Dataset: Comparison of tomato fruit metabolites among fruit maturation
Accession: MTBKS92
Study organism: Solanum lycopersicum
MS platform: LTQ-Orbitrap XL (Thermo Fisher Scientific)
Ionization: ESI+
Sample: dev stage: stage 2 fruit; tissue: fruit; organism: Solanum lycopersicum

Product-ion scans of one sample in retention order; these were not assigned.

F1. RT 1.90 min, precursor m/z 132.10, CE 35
85.81 (100), 131.89 (6)

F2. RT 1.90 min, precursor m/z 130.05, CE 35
83.78 (27), 101.88 (1), 109.88 (1), 111.87 (1), 129.83 (100)

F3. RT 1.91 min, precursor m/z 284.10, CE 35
151.87 (100), 283.92 (4)

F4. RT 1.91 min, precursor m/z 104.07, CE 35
83.28 (5), 85.91 (43), 86.78 (100), 103.81 (74)

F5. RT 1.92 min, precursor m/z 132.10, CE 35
85.83 (100), 131.95 (7)

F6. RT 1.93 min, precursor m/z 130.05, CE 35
83.87 (27), 101.92 (1), 111.88 (1), 129.82 (100)

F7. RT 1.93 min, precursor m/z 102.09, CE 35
83.34 (5), 85.77 (35), 86.77 (100)

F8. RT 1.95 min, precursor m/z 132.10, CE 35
85.89 (100), 131.92 (5)

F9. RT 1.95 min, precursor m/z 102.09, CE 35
83.41 (4), 85.77 (33), 86.83 (100)

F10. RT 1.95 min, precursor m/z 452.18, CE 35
144.96 (4), 162.84 (7), 272.84 (5), 288.86 (5), 324.81 (100), 341.93 (7)

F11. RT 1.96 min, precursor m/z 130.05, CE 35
83.79 (28), 101.86 (1), 111.91 (1), 121.40 (1), 129.82 (100)

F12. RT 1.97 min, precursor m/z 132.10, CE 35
85.83 (100), 131.86 (7)

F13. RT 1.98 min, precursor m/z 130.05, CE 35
83.81 (26), 111.85 (1), 129.82 (100)

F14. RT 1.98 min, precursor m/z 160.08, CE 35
141.97 (1), 159.92 (100)

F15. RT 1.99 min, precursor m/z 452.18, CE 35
144.91 (4), 162.91 (8), 270.95 (4), 272.83 (6), 288.73 (7), 324.26 (10), 324.87 (100), 341.96 (7)

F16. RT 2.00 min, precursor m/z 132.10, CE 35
85.83 (100), 131.89 (7)

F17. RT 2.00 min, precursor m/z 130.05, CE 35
83.81 (28), 101.97 (1), 111.98 (1), 129.83 (100)

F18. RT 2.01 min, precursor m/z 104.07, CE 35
83.35 (7), 85.84 (39), 86.89 (100), 103.84 (63)

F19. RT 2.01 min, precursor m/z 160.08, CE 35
141.96 (1), 159.92 (100)

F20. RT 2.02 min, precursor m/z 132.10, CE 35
85.85 (100), 131.90 (6)

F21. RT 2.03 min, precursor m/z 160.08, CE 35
142.04 (1), 159.91 (100)

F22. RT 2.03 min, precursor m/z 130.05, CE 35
83.80 (28), 101.91 (1), 111.94 (1), 129.85 (100)

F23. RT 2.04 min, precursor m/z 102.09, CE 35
83.28 (4), 85.80 (39), 86.74 (100)

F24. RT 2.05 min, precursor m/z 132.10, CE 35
85.84 (100), 131.89 (8)

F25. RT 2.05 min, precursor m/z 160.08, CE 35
141.93 (1), 159.95 (100)

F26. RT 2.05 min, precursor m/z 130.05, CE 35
83.83 (27), 101.88 (1), 111.85 (1), 129.82 (100)

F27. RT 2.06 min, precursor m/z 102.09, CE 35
83.31 (8), 85.82 (32), 86.83 (100)

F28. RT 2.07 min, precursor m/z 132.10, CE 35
85.85 (100), 131.92 (7)

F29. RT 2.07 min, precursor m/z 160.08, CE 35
159.98 (100)

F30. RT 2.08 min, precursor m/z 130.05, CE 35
83.79 (27), 101.79 (1), 109.87 (1), 111.85 (2), 112.87 (1), 121.30 (1), 129.82 (100)

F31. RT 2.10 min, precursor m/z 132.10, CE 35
85.85 (100), 131.87 (7)

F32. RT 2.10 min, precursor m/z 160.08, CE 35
159.89 (100)

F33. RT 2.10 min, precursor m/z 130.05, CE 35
83.82 (28), 101.90 (1), 111.94 (1), 129.84 (100)

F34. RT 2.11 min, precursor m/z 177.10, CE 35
159.92 (100)

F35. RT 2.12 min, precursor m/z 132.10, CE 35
85.83 (100), 131.96 (7)

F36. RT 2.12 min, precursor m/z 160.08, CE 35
159.89 (100)

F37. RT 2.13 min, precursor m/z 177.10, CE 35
159.90 (100)

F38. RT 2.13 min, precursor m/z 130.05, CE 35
83.79 (27), 101.97 (1), 111.89 (1), 129.86 (100)

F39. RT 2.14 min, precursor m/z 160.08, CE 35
159.86 (100)

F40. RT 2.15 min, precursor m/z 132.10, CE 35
85.85 (100), 131.87 (7)
